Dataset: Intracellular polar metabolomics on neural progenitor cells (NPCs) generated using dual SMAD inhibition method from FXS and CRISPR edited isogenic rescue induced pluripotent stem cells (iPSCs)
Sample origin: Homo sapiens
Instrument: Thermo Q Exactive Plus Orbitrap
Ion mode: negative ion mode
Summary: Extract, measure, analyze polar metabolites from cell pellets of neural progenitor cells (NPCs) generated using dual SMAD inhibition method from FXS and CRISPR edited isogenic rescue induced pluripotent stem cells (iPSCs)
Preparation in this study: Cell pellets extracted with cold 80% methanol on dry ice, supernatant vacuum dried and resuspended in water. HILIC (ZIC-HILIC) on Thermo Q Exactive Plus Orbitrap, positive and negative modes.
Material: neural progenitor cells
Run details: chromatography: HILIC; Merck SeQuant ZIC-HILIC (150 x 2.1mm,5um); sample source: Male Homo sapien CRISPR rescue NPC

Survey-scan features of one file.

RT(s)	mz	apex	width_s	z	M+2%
775	141.066	6.7e4	25	-	-
776	80.964	5.3e5	17	-	-
776	195.905	1.8e5	62	-	-
776	117.928	7.6e4	62	-	-
778	74.992	1.5e5	122	-	-
778	174.107	8.2e4	20	-	-
779	153.055	7.6e4	23	-	-
779	341.109	4.7e5	6	-	-
781	131.082	3.2e5	20	-	-
781	135.030	1.0e5	7	-	-
782	192.911	6.5e4	43	-	-
783	254.928	1.1e5	122	-	-
783	274.873	9.8e4	56	-	-
785	176.943	2.3e5	146	-	-
785	254.991	1.7e5	135	-	-
785	410.878	8.6e4	165	-	-
786	134.071	6.7e4	13	-	-
789	296.878	1.0e5	138	-	-
791	184.985	1.7e5	113	-	-
791	409.879	1.1e5	123	-	-
791	91.039	7.0e4	122	-	-
791	295.880	1.6e5	143	-	-
792	94.976	1.3e5	14	-	-
794	213.089	7.6e4	20	-	-
794	426.890	2.0e5	138	-	-
795	348.913	3.9e5	142	-	-
795	270.935	1.2e5	125	-	-
795	94.003	7.4e4	6	-	-
795	133.059	7.2e4	13	-	-
795	204.088	6.9e4	13	-	-
795	149.008	6.8e4	43	-	-
795	158.035	6.8e4	19	-	-
795	172.051	6.7e4	6	-	-
796	235.913	5.7e5	146	-	-
796	175.946	3.5e5	132	-	-
796	468.846	1.9e5	129	-	-
796	196.976	1.1e5	13	-	-
796	272.884	1.1e5	63	-	-
796	132.029	6.6e4	25	-	-
797	432.825	1.5e5	132	-	-
801	313.891	5.8e5	143	-	-
801	236.910	3.8e5	146	-	-
801	176.950	1.1e5	139	-	-
802	408.880	5.3e5	133	-	-
802	236.918	1.1e5	133	-	-
802	118.021	7.6e4	23	-	-
804	80.964	5.8e5	54	-	-
804	176.046	8.0e4	17	-	-
804	98.035	7.0e4	10	-	-
804	158.072	6.8e4	20	-	-
805	119.060	8.0e4	33	-	-
805	486.857	2.0e5	117	1	-
807	94.982	1.3e5	13	-	-
807	156.935	1.0e5	130	-	-
807	141.066	6.5e4	26	-	-
808	140.045	7.3e4	29	-	-
808	212.094	6.6e4	17	-	-
811	96.959	5.7e5	155	-	-
811	450.109	1.1e5	22	-	-
811	114.932	9.6e4	13	-	-
811	124.972	8.0e4	10	-	-
813	449.106	6.7e5	23	-	-
814	135.030	1.6e5	36	-	-
814	94.003	1.1e5	12	-	-
814	135.019	8.3e4	7	-	-
814	205.073	8.1e4	17	-	-
814	151.062	8.0e4	22	-	-
814	132.019	7.0e4	6	-	-
815	314.888	3.4e5	152	-	-
815	150.055	6.9e4	32	-	-
817	253.924	5.2e5	139	-	-
817	254.921	3.5e5	142	-	-
817	450.836	1.5e5	127	-	-
817	132.029	8.1e4	20	-	-
817	118.021	7.1e4	19	-	-
817	102.027	6.7e4	91	-	-
818	94.976	1.3e5	10	-	-
820	504.868	1.3e5	134	-	-
820	94.971	6.8e4	6	-	-
820	157.030	6.8e4	49	-	-
820	163.049	6.7e4	19	-	-
820	374.856	6.8e4	143	-	-
821	339.200	3.5e5	220	-	-
821	95.013	1.3e5	114	-	-
821	94.982	1.3e5	19	-	-
821	88.987	1.1e5	183	-	-
823	94.983	1.1e5	7	-	-
825	136.039	7.4e4	36	-	-
825	130.035	7.4e4	72	-	-
825	178.072	7.0e4	64	-	-
825	349.912	6.9e4	114	-	-
827	103.002	8.9e4	87	-	-
827	138.940	8.1e4	133	-	-
828	331.902	2.8e5	139	-	-
828	164.951	7.8e4	90	-	-
828	132.029	6.8e4	6	-	-
833	332.899	1.8e5	138	-	-
834	133.051	5.5e5	22	-	-
834	90.008	4.6e5	35	-	-
834	107.024	4.3e5	29	-	-
